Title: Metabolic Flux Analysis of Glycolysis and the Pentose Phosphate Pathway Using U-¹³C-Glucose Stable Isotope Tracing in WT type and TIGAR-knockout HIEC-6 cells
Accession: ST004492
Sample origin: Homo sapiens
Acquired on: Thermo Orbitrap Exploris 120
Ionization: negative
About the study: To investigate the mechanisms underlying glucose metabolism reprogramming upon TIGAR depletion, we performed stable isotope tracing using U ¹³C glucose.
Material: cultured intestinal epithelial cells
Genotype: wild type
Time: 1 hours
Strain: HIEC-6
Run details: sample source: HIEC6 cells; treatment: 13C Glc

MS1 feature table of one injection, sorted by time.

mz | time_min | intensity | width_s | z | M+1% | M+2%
814.0445 | 5.54 | 1.7e5 | 4 | - | - | -
316.8901 | 5.54 | 1.7e5 | 2 | - | - | -
135.8948 | 5.55 | 7.1e5 | 7 | - | - | -
710.0606 | 5.55 | 6.0e5 | 3 | - | - | -
732.0417 | 5.55 | 5.0e5 | 4 | - | - | -
132.9002 | 5.55 | 3.7e5 | 19 | - | - | -
137.8919 | 5.55 | 2.5e5 | 15 | - | - | -
480.1836 | 5.55 | 2.4e5 | 4 | 1 | 20 | -
691.0402 | 5.55 | 1.7e5 | 2 | - | - | -
179.8920 | 5.55 | 1.2e6 | 1 | - | - | -
650.0383 | 5.55 | 1.1e6 | 3 | 1 | 19 | 8
273.9417 | 5.55 | 9.4e5 | 1 | - | - | -
193.9032 | 5.55 | 8.5e5 | 1 | - | - | -
744.9953 | 5.55 | 4.4e5 | 3 | 1 | 36 | -
628.5580 | 5.55 | 4.0e5 | 2 | - | - | -
270.9317 | 5.55 | 4.0e5 | 1 | - | - | -
743.9973 | 5.55 | 3.0e5 | 3 | - | - | -
656.5156 | 5.55 | 2.8e5 | 2 | 2 | 70 | -
959.5565 | 5.55 | 2.3e5 | 2 | 2 | 116 | -
727.9815 | 5.55 | 2.3e5 | 2 | - | - | -
214.8593 | 5.56 | 1.1e6 | 2 | - | - | -
294.8311 | 5.56 | 6.2e5 | 2 | 1 | 30 | -
222.9016 | 5.56 | 5.9e5 | 2 | - | - | -
199.8510 | 5.56 | 5.5e5 | 2 | - | - | -
639.0474 | 5.56 | 5.2e5 | 2 | 2 | 52 | -
661.9938 | 5.56 | 4.8e5 | 2 | - | - | -
181.8999 | 5.56 | 3.9e5 | 1 | - | - | -
684.0513 | 5.56 | 3.9e5 | 1 | - | - | -
634.0344 | 5.56 | 3.6e5 | 2 | - | - | -
953.5783 | 5.56 | 2.6e5 | 2 | 2 | 61 | -
667.5067 | 5.56 | 2.4e5 | 2 | 2 | 56 | -
688.9968 | 5.56 | 2.2e5 | 2 | - | - | -
704.0047 | 5.56 | 2.1e5 | 1 | - | - | -
78.4448 | 5.56 | 2.1e5 | 1 | - | - | -
645.0239 | 5.56 | 2.1e5 | 2 | - | - | -
224.0234 | 5.56 | 1.9e5 | 1 | - | - | -
349.9033 | 5.56 | 1.6e6 | 2 | 1 | 16 | 6
193.9033 | 5.56 | 1.6e6 | 1 | - | - | -
202.0788 | 5.56 | 1.5e6 | 2 | 1 | 13 | -
302.5335 | 5.56 | 1.4e6 | 2 | 2 | 28 | -
178.8842 | 5.56 | 1.3e6 | 2 | - | - | -
269.9316 | 5.56 | 1.1e6 | 2 | - | - | -
611.0910 | 5.56 | 8.8e5 | 2 | - | - | -
197.8950 | 5.56 | 7.1e5 | 2 | 1 | 19 | -
634.5335 | 5.56 | 6.9e5 | 2 | 2 | 47 | -
111.0200 | 5.56 | 6.7e5 | 2 | - | - | -
201.0710 | 5.56 | 6.5e5 | 2 | 1 | 14 | 16
494.0470 | 5.56 | 6.4e5 | 2 | 1 | 14 | -
270.9228 | 5.56 | 6.4e5 | 2 | - | - | -
197.9027 | 5.56 | 5.8e5 | 2 | 1 | 15 | -
345.0089 | 5.56 | 5.5e5 | 1 | - | - | -
235.9049 | 5.56 | 5.5e5 | 2 | - | - | -
218.8518 | 5.56 | 5.5e5 | 2 | 1 | 19 | -
253.9155 | 5.56 | 5.1e5 | 2 | - | - | -
114.9493 | 5.56 | 4.5e5 | 3 | - | - | -
563.0687 | 5.56 | 4.5e5 | 2 | 1 | 19 | -
634.0762 | 5.56 | 4.4e5 | 2 | 1 | 22 | 26
194.9004 | 5.56 | 4.2e5 | 2 | - | - | -
712.0194 | 5.56 | 3.5e5 | 1 | - | - | -
358.9477 | 5.56 | 3.3e5 | 2 | - | - | -
289.9366 | 5.56 | 2.9e5 | 2 | - | - | -
617.1114 | 5.56 | 2.8e5 | 1 | - | - | -
164.9050 | 5.56 | 2.8e5 | 2 | - | - | -
191.0197 | 5.56 | 2.4e5 | 2 | - | - | -
330.9923 | 5.56 | 2.2e5 | 2 | - | - | -
198.8932 | 5.56 | 2.2e5 | 1 | - | - | -
151.5198 | 5.56 | 2.1e5 | 2 | - | - | -
346.8933 | 5.56 | 2.0e5 | 1 | - | - | -
178.9055 | 5.56 | 1.8e5 | 2 | - | - | -
78.9590 | 5.57 | 1.2e6 | 3 | - | - | -
172.0008 | 5.57 | 1.1e6 | 2 | - | - | -
203.0866 | 5.57 | 1.1e6 | 2 | - | - | -
662.9921 | 5.57 | 6.6e5 | 2 | 1 | 35 | 9
801.0644 | 5.57 | 4.6e5 | 2 | 1 | 26 | -
645.5246 | 5.57 | 4.2e5 | 2 | 2 | 70 | -
644.0304 | 5.57 | 3.9e5 | 2 | - | - | -
726.0342 | 5.57 | 2.8e5 | 3 | 1 | 29 | -
748.0154 | 5.57 | 2.4e5 | 4 | 1 | 20 | 28
269.9158 | 5.57 | 2.3e5 | 1 | - | - | -
942.5869 | 5.57 | 2.1e5 | 2 | - | - | -
282.0384 | 5.57 | 2.1e5 | 3 | - | - | -
982.0381 | 5.57 | 1.8e5 | 1 | - | - | -
711.0633 | 5.57 | 1.7e5 | 3 | 1 | 35 | -
117.9287 | 5.57 | 9.5e5 | 2 | - | - | -
399.9740 | 5.57 | 8.3e5 | 1 | 1 | 15 | -
168.9893 | 5.57 | 6.5e5 | 5 | - | - | -
823.0465 | 5.57 | 3.0e5 | 2 | - | - | -
316.8901 | 5.58 | 1.8e5 | 2 | - | - | -
300.0490 | 5.59 | 7.8e5 | 3 | 1 | 13 | -
235.9790 | 5.59 | 1.8e5 | 15 | - | - | -
236.9528 | 5.59 | 8.7e5 | 4 | - | - | -
176.8953 | 5.59 | 7.8e5 | 2 | - | - | -
177.9031 | 5.59 | 3.1e5 | 4 | - | - | -
99.9257 | 5.59 | 3.0e5 | 3 | - | - | -
114.9341 | 5.60 | 6.2e5 | 1 | - | - | -
117.9287 | 5.60 | 1.3e6 | 4 | - | - | -
274.1045 | 5.61 | 2.9e5 | 2 | 1 | 17 | -
176.8953 | 5.61 | 7.1e5 | 2 | - | - | -
218.9583 | 5.61 | 2.0e5 | 2 | - | - | -
192.9114 | 5.62 | 1.0e6 | 4 | - | - | -
114.9341 | 5.62 | 5.8e5 | 2 | - | - | -
118.9269 | 5.62 | 3.7e5 | 5 | - | - | -
305.0231 | 5.62 | 2.3e5 | 4 | 1 | 12 | -
238.9688 | 5.62 | 2.0e5 | 17 | - | - | -
211.9292 | 5.62 | 1.7e5 | 4 | - | - | -
174.0408 | 5.62 | 2.4e5 | 2 | - | - | -
481.9829 | 5.63 | 3.3e5 | 3 | - | - | -
196.9100 | 5.63 | 2.8e5 | 4 | - | - | -
480.9851 | 5.63 | 2.2e5 | 4 | - | - | -
399.9798 | 5.63 | 2.2e5 | 3 | 1 | 11 | -
273.8831 | 5.64 | 4.1e5 | 4 | - | - | -
282.9577 | 5.64 | 2.6e5 | 4 | - | - | -
147.0299 | 5.64 | 2.4e5 | 2 | - | - | -
129.0194 | 5.64 | 1.8e5 | 1 | - | - | -
294.8311 | 5.64 | 1.7e6 | 1 | - | - | -
214.8594 | 5.64 | 9.3e5 | 1 | - | - | -
218.8520 | 5.64 | 4.5e5 | 1 | - | - | -
199.8510 | 5.64 | 3.5e5 | 1 | - | - | -
176.9266 | 5.65 | 1.2e6 | 1 | - | - | -
213.9083 | 5.65 | 7.2e5 | 1 | - | - | -
567.7768 | 5.65 | 6.0e5 | 1 | 1 | 24 | -
195.9921 | 5.65 | 2.1e5 | 1 | - | - | -
205.0304 | 5.65 | 1.7e5 | 2 | - | - | -
254.9133 | 5.65 | 1.2e6 | 1 | - | - | -
333.0593 | 5.65 | 1.2e6 | 2 | - | - | -
349.8409 | 5.65 | 1.1e6 | 7 | - | - | -
469.7999 | 5.65 | 7.0e5 | 1 | - | - | -
202.9690 | 5.65 | 6.7e5 | 1 | - | - | -
426.0127 | 5.65 | 2.3e5 | 1 | - | - | -
172.0008 | 5.65 | 1.7e5 | 1 | - | - | -
446.8200 | 5.66 | 1.3e6 | 7 | - | - | -
521.9833 | 5.66 | 3.0e5 | 4 | - | - | -
448.8153 | 5.66 | 5.7e5 | 3 | - | - | -
510.8591 | 5.66 | 4.8e5 | 6 | - | - | -
330.8794 | 5.66 | 3.9e5 | 7 | - | - | -
350.8385 | 5.66 | 3.6e5 | 5 | - | - | -
782.8078 | 5.66 | 2.6e5 | 3 | - | - | -
488.8772 | 5.67 | 1.2e6 | 5 | - | - | -
348.8431 | 5.67 | 1.0e6 | 8 | - | - | -
416.8503 | 5.67 | 8.0e5 | 5 | - | - | -
160.9296 | 5.67 | 5.4e5 | 4 | - | - | -
610.7996 | 5.67 | 4.2e5 | 5 | - | - | -
250.8662 | 5.67 | 3.0e5 | 7 | - | - | -
732.7223 | 5.67 | 2.7e5 | 5 | - | - | -
278.8842 | 5.67 | 2.6e5 | 1 | - | - | -
804.7896 | 5.67 | 2.5e5 | 4 | - | - | -
513.8224 | 5.67 | 2.2e5 | 2 | - | - | -
428.8472 | 5.67 | 1.7e5 | 3 | - | - | -
586.8541 | 5.67 | 8.3e5 | 4 | - | - | -
258.8507 | 5.67 | 5.2e5 | 6 | - | - | -
684.8310 | 5.68 | 6.4e5 | 3 | - | - | -
412.8697 | 5.68 | 5.2e5 | 5 | - | - | -
264.9520 | 5.68 | 4.4e5 | 6 | - | - | -
667.7175 | 5.68 | 2.5e5 | 6 | - | - | -
676.7453 | 5.68 | 2.3e5 | 6 | - | - | -
352.8613 | 5.68 | 1.7e5 | 4 | - | - | -
412.8823 | 5.68 | 1.3e6 | 7 | - | - | -
318.9198 | 5.68 | 3.5e5 | 4 | - | - | -
608.8359 | 5.68 | 3.0e5 | 6 | - | - | -
634.7454 | 5.68 | 2.6e5 | 4 | - | - | -
218.9327 | 5.68 | 1.8e5 | 3 | - | - | -
296.8948 | 5.68 | 9.4e5 | 5 | - | - | -
534.8049 | 5.68 | 4.9e5 | 5 | - | - | -
654.7635 | 5.68 | 2.5e5 | 5 | - | - | -
196.9507 | 5.69 | 1.0e6 | 4 | - | - | -
554.7789 | 5.69 | 4.6e5 | 3 | - | - | -
232.9024 | 5.69 | 3.3e5 | 7 | - | - | -
251.8641 | 5.69 | 2.6e5 | 4 | - | - | -
195.9507 | 5.69 | 2.6e5 | 5 | - | - | -
607.1272 | 5.69 | 2.0e5 | 5 | - | - | -
298.8583 | 5.69 | 6.1e5 | 5 | - | - | -
556.7866 | 5.69 | 4.7e5 | 2 | - | - | -
706.8127 | 5.69 | 4.7e5 | 3 | - | - | -
331.8305 | 5.69 | 3.0e5 | 4 | - | - | -
652.7562 | 5.69 | 2.9e5 | 2 | - | - | -
197.8988 | 5.69 | 2.7e5 | 12 | - | - | -
544.7969 | 5.69 | 2.5e5 | 7 | - | - | -
279.9491 | 5.69 | 2.3e5 | 5 | - | - | -
260.9391 | 5.70 | 5.3e5 | 6 | - | - | -
458.8099 | 5.70 | 3.0e5 | 5 | - | - | -
388.8213 | 5.70 | 2.1e5 | 2 | - | - | -
607.1180 | 5.70 | 2.0e5 | 6 | - | - | -
397.8898 | 5.70 | 3.6e5 | 5 | - | - | -
618.7853 | 5.70 | 2.2e5 | 2 | - | - | -
632.7820 | 5.70 | 2.0e5 | 4 | - | - | -
330.8326 | 5.70 | 1.8e5 | 7 | - | - | -
398.8861 | 5.71 | 1.3e6 | 6 | - | - | -
176.9412 | 5.71 | 8.0e5 | 3 | - | - | -
174.9470 | 5.71 | 9.2e5 | 4 | - | - | -
259.8584 | 5.71 | 2.6e5 | 5 | - | - | -
254.9133 | 5.72 | 1.0e6 | 3 | - | - | -
152.9864 | 5.72 | 5.8e5 | 2 | - | - | -
630.8179 | 5.72 | 5.0e5 | 6 | - | - | -
418.8828 | 5.72 | 2.1e5 | 2 | - | - | -
374.9109 | 5.72 | 2.0e5 | 3 | - | - | -
176.8899 | 5.72 | 8.4e5 | 5 | - | - | -
234.0287 | 5.72 | 4.6e5 | 1 | - | - | -
585.0771 | 5.72 | 3.3e5 | 2 | - | - | -
277.8614 | 5.72 | 2.8e5 | 6 | - | - | -
474.8126 | 5.72 | 2.1e5 | 4 | - | - | -
336.8875 | 5.73 | 1.3e6 | 10 | - | - | -
535.0373 | 5.73 | 9.8e5 | 2 | 1 | 19 | -
180.8827 | 5.73 | 4.7e5 | 8 | - | - | -
468.8020 | 5.73 | 4.4e5 | 6 | - | - | -
320.9783 | 5.73 | 1.7e5 | 2 | - | - | -
434.8642 | 5.73 | 1.2e6 | 9 | - | - | -
566.7788 | 5.73 | 3.8e5 | 6 | - | - | -
203.0867 | 5.73 | 1.2e6 | 6 | - | - | -
652.8003 | 5.73 | 3.5e5 | 5 | - | - | -
762.7325 | 5.73 | 2.5e5 | 4 | - | - | -
296.8695 | 5.73 | 2.1e5 | 2 | - | - | -
168.9206 | 5.74 | 3.2e5 | 9 | - | - | -
728.7949 | 5.74 | 2.7e5 | 7 | - | - | -
613.1400 | 5.75 | 1.5e6 | 2 | 1 | 19 | 10
616.1502 | 5.75 | 8.2e5 | 2 | 1 | 17 | -
388.0651 | 5.75 | 7.5e5 | 2 | - | - | -
532.8411 | 5.75 | 7.5e5 | 9 | - | - | -
290.0883 | 5.75 | 3.8e5 | 1 | - | - | -
664.7555 | 5.75 | 2.2e5 | 6 | - | - | -
750.7768 | 5.75 | 2.2e5 | 5 | - | - | -
450.8382 | 5.75 | 2.0e5 | 9 | - | - | -
470.7974 | 5.75 | 1.8e5 | 5 | - | - | -
134.8947 | 5.75 | 6.9e5 | 2 | - | - | -
236.0443 | 5.75 | 4.9e5 | 2 | - | - | -
391.0753 | 5.75 | 3.6e5 | 2 | - | - | -
231.0275 | 5.75 | 2.0e5 | 2 | - | - | -
687.7357 | 5.75 | 2.0e5 | 5 | - | - | -
568.7745 | 5.75 | 2.0e5 | 2 | - | - | -
322.0447 | 5.75 | 1.8e5 | 2 | - | - | -
293.1794 | 5.75 | 1.7e5 | 5 | - | - | -
196.8895 | 5.76 | 7.8e5 | 7 | - | - | -
180.8999 | 5.76 | 3.3e5 | 8 | - | - | -
567.7768 | 5.77 | 4.9e5 | 5 | - | - | -
554.8232 | 5.77 | 4.6e5 | 6 | - | - | -
180.8885 | 5.77 | 2.3e5 | 7 | - | - | -
96.9602 | 5.77 | 1.5e6 | 5 | - | - | -
141.0170 | 5.77 | 9.8e5 | 2 | - | - | -
265.1480 | 5.77 | 3.7e5 | 8 | - | - | -
589.7588 | 5.77 | 3.1e5 | 4 | - | - | -
360.9708 | 5.77 | 2.7e5 | 7 | - | - | -
212.9104 | 5.78 | 3.7e5 | 20 | - | - | -
336.8281 | 5.78 | 2.8e5 | 4 | - | - | -
336.9733 | 5.78 | 2.4e5 | 4 | - | - | -
88.0404 | 5.78 | 2.1e5 | 12 | - | - | -
588.7609 | 5.78 | 1.8e5 | 4 | - | - | -
202.9690 | 5.78 | 1.7e5 | 5 | - | - | -
198.9179 | 5.78 | 1.3e6 | 5 | - | - | -
318.8769 | 5.78 | 4.8e5 | 14 | - | - | -
456.8463 | 5.78 | 3.2e5 | 4 | - | - | -
96.9672 | 5.78 | 2.6e5 | 1 | - | - | -
196.8900 | 5.78 | 6.9e5 | 2 | - | - | -
247.0321 | 5.78 | 3.6e5 | 2 | - | - | -
823.9392 | 5.78 | 2.2e5 | 2 | - | - | -
217.8539 | 5.79 | 1.3e6 | 2 | - | - | -
691.0268 | 5.79 | 9.1e5 | 2 | 1 | 15 | -
168.9812 | 5.79 | 8.7e5 | 2 | - | - | -
593.0498 | 5.79 | 5.2e5 | 2 | - | - | -
241.0120 | 5.79 | 4.6e5 | 2 | - | - | -
323.0287 | 5.79 | 4.5e5 | 2 | - | - | -
713.0093 | 5.79 | 2.0e5 | 2 | - | - | -
101.0608 | 5.79 | 1.8e5 | 25 | - | - | -
561.0166 | 5.79 | 1.7e5 | 2 | - | - | -
570.0650 | 5.79 | 1.7e6 | 2 | - | - | -
569.0518 | 5.79 | 1.5e6 | 2 | - | - | -
576.0847 | 5.79 | 8.7e5 | 2 | - | - | -
563.0322 | 5.79 | 8.5e5 | 2 | 1 | 16 | -
685.0066 | 5.79 | 6.1e5 | 2 | 1 | 21 | -
354.8386 | 5.79 | 4.2e5 | 3 | 1 | 23 | -
567.0368 | 5.79 | 2.6e5 | 2 | - | - | -
670.9933 | 5.79 | 1.9e5 | 2 | - | - | -
294.8258 | 5.80 | 1.7e6 | 7 | 1 | 12 | -
141.0170 | 5.80 | 9.8e5 | 2 | - | - | -
276.8151 | 5.80 | 3.3e5 | 3 | - | - | -
120.0316 | 5.80 | 2.8e5 | 60 | - | - | -
587.0297 | 5.80 | 2.4e5 | 2 | - | - | -
438.9140 | 5.80 | 2.0e5 | 7 | - | - | -
99.9257 | 5.80 | 1.9e5 | 2 | - | - | -
535.0373 | 5.80 | 1.8e5 | 2 | - | - | -
150.9707 | 5.80 | 1.7e5 | 2 | - | - | -
427.0259 | 5.80 | 3.7e5 | 4 | - | - | -
195.9922 | 5.81 | 7.9e5 | 4 | - | - | -
168.9894 | 5.81 | 7.0e5 | 14 | - | - | -
96.9602 | 5.81 | 6.3e5 | 2 | - | - | -
547.9232 | 5.81 | 3.5e5 | 3 | - | - | -
525.9410 | 5.81 | 3.0e5 | 3 | - | - | -
755.0744 | 5.81 | 1.9e5 | 2 | - | - | -
645.9001 | 5.81 | 1.7e5 | 3 | - | - | -
329.9875 | 5.81 | 5.6e5 | 3 | - | - | -
172.0009 | 5.81 | 2.1e5 | 4 | - | - | -
377.0338 | 5.81 | 1.8e5 | 2 | - | - | -
736.9772 | 5.81 | 1.7e5 | 2 | - | - | -
421.0644 | 5.82 | 1.1e6 | 2 | 1 | 11 | -
265.9483 | 5.82 | 1.7e5 | 2 | - | - | -
265.0426 | 5.82 | 1.6e6 | 2 | - | - | -
271.9261 | 5.82 | 1.1e6 | 4 | 1 | 13 | -
166.0180 | 5.82 | 9.3e5 | 2 | - | - | -
191.0197 | 5.82 | 8.3e5 | 5 | - | - | -
308.0055 | 5.82 | 6.7e5 | 2 | - | - | -
192.0181 | 5.82 | 5.7e5 | 2 | - | - | -
519.0414 | 5.82 | 5.0e5 | 2 | - | - | -
639.0002 | 5.82 | 3.8e5 | 2 | - | - | -
541.0234 | 5.82 | 3.7e5 | 2 | - | - | -
80.9651 | 5.82 | 3.5e5 | 2 | - | - | -
358.9478 | 5.82 | 3.4e5 | 3 | - | - | -
120.9809 | 5.82 | 3.4e5 | 2 | - | - | -
289.9950 | 5.82 | 3.4e5 | 2 | - | - | -
232.0105 | 5.82 | 2.8e5 | 2 | - | - | -
632.1004 | 5.82 | 2.7e5 | 1 | - | - | -
443.0464 | 5.82 | 2.7e5 | 1 | - | - | -
752.0594 | 5.82 | 2.4e5 | 1 | - | - | -
309.9539 | 5.82 | 2.4e5 | 2 | - | - | -
409.9536 | 5.82 | 1.9e5 | 2 | - | - | -
363.9252 | 5.82 | 1.9e5 | 2 | - | - | -
730.0771 | 5.82 | 1.7e5 | 1 | - | - | -
363.0195 | 5.82 | 1.7e5 | 2 | - | - | -
427.9643 | 5.82 | 5.2e5 | 3 | - | - | -
405.9823 | 5.82 | 2.4e5 | 2 | - | - | -
449.9462 | 5.82 | 1.8e5 | 3 | - | - | -
351.9694 | 5.82 | 1.8e5 | 2 | - | - | -
268.9161 | 5.83 | 1.8e5 | 4 | - | - | -
141.0170 | 5.83 | 9.4e5 | 1 | - | - | -
191.0198 | 5.83 | 7.7e5 | 4 | - | - | -
158.9391 | 5.83 | 6.4e5 | 10 | - | - | -
179.8921 | 5.83 | 2.0e5 | 4 | - | - | -
198.8932 | 5.84 | 1.8e6 | 1 | - | - | -
259.9707 | 5.84 | 2.6e5 | 2 | - | - | -
99.9257 | 5.84 | 2.3e5 | 4 | - | - | -
302.9401 | 5.84 | 1.9e5 | 5 | - | - | -
342.9536 | 5.85 | 6.0e5 | 2 | 1 | 12 | -
243.0284 | 5.85 | 3.5e5 | 2 | - | - | -
278.9918 | 5.85 | 1.9e5 | 2 | - | - | -
214.8594 | 5.85 | 1.4e6 | 4 | - | - | -
140.0118 | 5.85 | 1.3e6 | 2 | - | - | -
112.0517 | 5.86 | 3.6e5 | 5 | - | - | -
434.8642 | 5.86 | 2.9e5 | 6 | - | - | -
392.8832 | 5.86 | 1.8e5 | 2 | - | - | -
176.8952 | 5.86 | 1.8e5 | 2 | - | - | -
168.9894 | 5.86 | 6.9e5 | 2 | - | - | -
196.8902 | 5.86 | 3.8e5 | 5 | - | - | -
274.8723 | 5.87 | 1.5e6 | 9 | - | - | -
467.0913 | 5.87 | 7.7e5 | 2 | 1 | 19 | 7
565.0119 | 5.87 | 1.9e5 | 2 | - | - | -
554.8230 | 5.87 | 1.7e5 | 5 | - | - | -
256.0133 | 5.87 | 6.9e5 | 2 | 1 | 12 | 29
336.8874 | 5.87 | 4.4e5 | 8 | - | - | -
256.8617 | 5.87 | 4.0e5 | 8 | - | - | -
135.8948 | 5.87 | 3.8e5 | 4 | - | - | -
469.7998 | 5.87 | 2.7e5 | 6 | - | - | -
121.0295 | 5.87 | 2.6e5 | 1 | - | - | -
589.7587 | 5.87 | 1.8e5 | 7 | - | - | -
236.9768 | 5.88 | 2.6e5 | 144 | - | - | -
165.0193 | 5.88 | 4.4e5 | 2 | - | - | -
456.8462 | 5.88 | 2.9e5 | 7 | - | - | -
154.9656 | 5.89 | 1.3e6 | 2 | - | - | -
117.9287 | 5.89 | 5.7e5 | 4 | - | - | -
201.0255 | 5.89 | 4.3e5 | 11 | 1 | 16 | -
130.0226 | 5.89 | 3.2e5 | 1 | - | - | -
275.8722 | 5.89 | 2.6e5 | 8 | - | - | -
352.8496 | 5.89 | 2.1e5 | 9 | - | - | -
136.8917 | 5.89 | 1.1e6 | 7 | - | - | -
173.0091 | 5.89 | 7.3e5 | 1 | 1 | 14 | -
111.0088 | 5.89 | 5.7e5 | 2 | - | - | -
198.9179 | 5.89 | 5.5e5 | 4 | - | - | -
316.7791 | 5.89 | 3.2e5 | 9 | 1 | 33 | -
175.0158 | 5.89 | 3.0e5 | 1 | - | - | -
99.9257 | 5.89 | 2.4e5 | 2 | - | - | -
265.0426 | 5.90 | 5.0e5 | 3 | - | - | -
88.0396 | 5.90 | 1.8e5 | 2 | - | - | -
85.0295 | 5.91 | 1.8e6 | 2 | - | - | -
130.0227 | 5.91 | 6.3e5 | 2 | - | - | -
86.0328 | 5.91 | 6.0e5 | 2 | - | - | -
135.8948 | 5.91 | 3.8e5 | 2 | - | - | -
395.9817 | 5.91 | 2.0e5 | 3 | - | - | -
112.0121 | 5.91 | 2.0e5 | 2 | - | - | -
87.0362 | 5.91 | 1.9e5 | 2 | - | - | -
132.0294 | 5.91 | 1.9e5 | 2 | - | - | -
71.0139 | 5.91 | 1.7e5 | 2 | - | - | -
195.9059 | 5.91 | 9.5e5 | 4 | - | - | -
296.0565 | 5.91 | 2.6e5 | 3 | - | - | -
117.9287 | 5.92 | 7.5e5 | 1 | - | - | -
168.9894 | 5.92 | 7.2e5 | 4 | - | - | -
292.8367 | 5.92 | 6.2e5 | 10 | - | - | -
191.9839 | 5.92 | 4.5e5 | 20 | - | - | -
133.0143 | 5.93 | 3.6e5 | 10 | - | - | -
114.9341 | 5.93 | 3.4e5 | 6 | - | - | -
238.9688 | 5.93 | 1.8e5 | 28 | - | - | -
138.9707 | 5.93 | 8.6e5 | 1 | - | - | -
218.8580 | 5.93 | 2.5e5 | 12 | - | - | -
276.8205 | 5.94 | 6.7e5 | 10 | 1 | 27 | 7
158.9391 | 5.94 | 5.7e5 | 4 | - | - | -
94.9808 | 5.94 | 3.5e5 | 2 | - | - | -
99.9257 | 5.94 | 2.7e5 | 3 | - | - | -
215.8595 | 5.94 | 2.2e5 | 12 | - | - | -
218.8519 | 5.94 | 9.4e5 | 13 | 1 | 8 | -
372.8085 | 5.94 | 2.0e5 | 7 | 1 | 35 | -
238.9102 | 5.95 | 2.0e5 | 9 | - | - | -
296.8292 | 5.95 | 4.1e5 | 12 | - | - | -
178.8441 | 5.96 | 2.6e5 | 10 | - | - | -
135.8948 | 5.96 | 5.4e5 | 3 | - | - | -
271.9261 | 5.97 | 1.3e6 | 2 | 1 | 12 | -
